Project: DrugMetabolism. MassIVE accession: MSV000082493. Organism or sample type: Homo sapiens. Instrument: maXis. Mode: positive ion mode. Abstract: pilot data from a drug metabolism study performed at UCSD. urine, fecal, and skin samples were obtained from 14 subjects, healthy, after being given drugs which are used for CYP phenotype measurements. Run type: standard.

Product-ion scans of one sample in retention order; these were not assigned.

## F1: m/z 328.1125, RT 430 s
# M/Z	intensity
115.9632	5
138.0949	8
145.0014	6
151.0955	9
155.1044	5
158.9722	6
180.0528	11
197.0188	7
229.2449	5
243.8898	6
252.1187	7
263.9674	5
270.1277	8
273.1555	7
285.0669	6
287.9720	5
291.1204	7
296.0486	24
297.0622	7
299.0699	5
311.0769	23
312.0805	6
313.0871	17
314.0993	7
325.9949	7
326.0612	8
326.0998	100
326.3740	7
328.1126	93

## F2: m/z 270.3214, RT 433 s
# M/Z	intensity
82.9452	15
171.0814	7
185.9898	5
191.9892	6
213.1252	6
215.1479	6
251.1070	7
254.2441	5
270.3182	100

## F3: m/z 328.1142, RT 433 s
# M/Z	intensity
90.9739	5
107.9656	8
133.9896	5
143.9821	6
149.0701	11
150.0911	8
153.0631	6
167.0345	8
168.1029	5
183.0206	7
187.1153	6
190.9025	6
210.8825	4
234.8537	7
244.0370	8
245.8806	15
255.0576	4
255.1073	5
263.8925	6
268.0523	3
269.1336	4
280.1086	6
282.1325	6
285.0776	3
286.9039	5
296.0503	9
297.0642	3
300.0704	5
311.0411	4
311.0703	14
313.0744	4
313.7018	4
315.1061	8
325.3518	3
326.0943	71
328.1125	100

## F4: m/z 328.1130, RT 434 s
# M/Z	intensity
80.9490	4
82.9445	6
90.9752	9
118.0911	3
134.0161	4
140.9021	3
158.9613	11
180.9655	3
195.9543	4
218.9052	4
246.8785	3
255.1143	3
263.8938	3
268.0525	3
269.1225	4
270.0609	4
270.2038	3
285.9124	4
296.0475	9
311.0758	17
312.0786	6
313.0710	4
314.0872	5
326.0970	69
326.3352	4
326.3821	3
328.1128	100

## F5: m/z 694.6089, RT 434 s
# M/Z	intensity
82.9486	12
186.9966	10
191.0173	13
197.0602	18
208.9105	13
213.9874	11
219.0561	9
243.8518	11
278.9911	11
291.1172	12
324.7870	12
334.9632	12
336.0510	18
356.8782	10
387.8806	12
414.8550	11
429.0505	14
501.2914	12
520.9553	12
526.8431	9
539.7805	10
548.9626	9
569.3820	11
633.1549	10
638.3053	15
639.4907	9
651.4741	8
671.2810	9
675.5990	30
676.6000	32
677.5991	11
678.5747	9
682.5580	9
692.4529	9
692.5048	20
694.6107	100

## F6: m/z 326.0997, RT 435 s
# M/Z	intensity
80.9487	8
82.9429	8
90.9765	4
150.0886	3
152.8351	3
158.9661	3
169.1564	4
181.0640	4
189.0143	4
195.0762	4
197.0801	3
204.8593	3
243.8875	4
244.8285	3
258.8194	2
259.1173	4
261.9052	7
279.8997	4
282.2855	3
287.1237	4
296.0452	7
308.1962	5
311.0724	14
312.0729	4
326.0992	100

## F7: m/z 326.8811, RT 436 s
# M/Z	intensity
80.9483	33
82.9388	15
90.9771	35
107.9682	16
136.0505	17
150.0921	15
165.0267	9
209.8772	10
243.8599	21
244.8638	14
257.1063	24
261.9038	14
285.0726	22
294.0846	8
294.1175	22
295.1301	18
296.0558	11
310.9597	14
311.0735	100
312.0725	39
313.0823	29
313.3039	8
314.0662	17

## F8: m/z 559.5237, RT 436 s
# M/Z	intensity
80.9478	8
90.9760	6
128.0869	11
140.0601	10
158.9684	10
164.1207	9
172.9822	5
213.0891	6
223.1019	8
223.8861	26
240.8535	8
247.8770	6
268.8587	6
271.1043	10
303.0164	8
307.8738	9
314.8969	11
317.8988	13
320.9075	9
351.2106	7
389.2291	21
392.9939	7
393.9330	10
400.1432	7
410.9409	11
424.3307	5
442.9646	6
474.8460	9
499.0707	5
499.2484	9
519.7711	8
521.7727	6
527.3016	6
557.4297	7
557.5511	9
559.5216	100

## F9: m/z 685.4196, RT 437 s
# M/Z	intensity
103.0129	10
107.9668	9
137.0606	11
140.0667	13
158.9670	10
190.8987	12
198.8577	11
200.8593	13
203.0285	14
206.8932	12
211.9706	11
260.8171	11
275.0118	14
283.8363	15
284.9111	14
325.9801	14
333.8888	11
349.8470	11
350.9510	19
368.7972	9
373.0811	10
382.7595	12
402.9607	10
417.2401	9
497.1094	11
517.2490	11
559.1278	11
559.3707	14
569.7372	9
583.7238	11
637.9124	16
642.4532	15
643.7669	11
646.3485	10
660.0359	11
685.4279	100

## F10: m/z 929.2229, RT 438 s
# M/Z	intensity
155.9996	5
163.0744	4
223.0684	8
240.1021	5
281.0508	4
285.0033	5
285.1620	4
300.0486	5
310.0186	5
355.0644	12
356.0968	4
357.0638	4
359.0581	5
371.1039	6
385.1682	4
417.0443	4
424.1910	4
440.8627	5
446.1310	5
447.1193	4
457.9907	4
469.8880	5
498.9200	4
609.7523	4
624.8611	5
655.7939	5
661.1503	4
695.9597	4
705.0624	5
728.9116	4
735.9234	4
816.0530	5
846.7864	4
893.2165	4
925.2468	6
929.2272	100

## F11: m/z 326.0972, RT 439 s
# M/Z	intensity
82.9446	7
90.9778	5
135.0028	8
136.0232	5
140.9761	4
144.9852	7
150.0870	7
158.9717	12
170.1649	7
180.0450	5
208.8909	5
245.9038	4
251.0562	4
255.1111	9
262.9698	4
263.8933	5
268.0548	13
269.1348	5
280.0486	6
284.0837	6
285.0713	14
287.1713	7
288.9944	5
290.2056	5
296.0026	7
296.0499	33
297.0500	11
299.0673	5
310.0631	4
311.0800	28
312.0765	19
313.0902	10
314.0953	10
324.1204	5
324.1697	7
326.0948	100

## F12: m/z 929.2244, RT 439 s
# M/Z	intensity
115.9635	7
123.0550	9
149.0432	9
196.8622	7
223.9036	6
239.0937	7
245.0287	7
267.9962	7
281.0624	12
283.0369	6
285.0077	12
297.0887	7
299.0862	9
300.0786	8
343.0177	8
346.9461	6
355.0751	7
357.0605	11
363.0260	10
371.0987	12
371.1585	9
373.1048	8
376.7977	6
429.0871	6
429.7781	7
450.8297	9
456.8720	7
524.8539	7
591.1213	7
607.0065	7
610.6989	7
730.9276	7
837.1043	11
865.7821	7
927.2790	9
929.2288	100
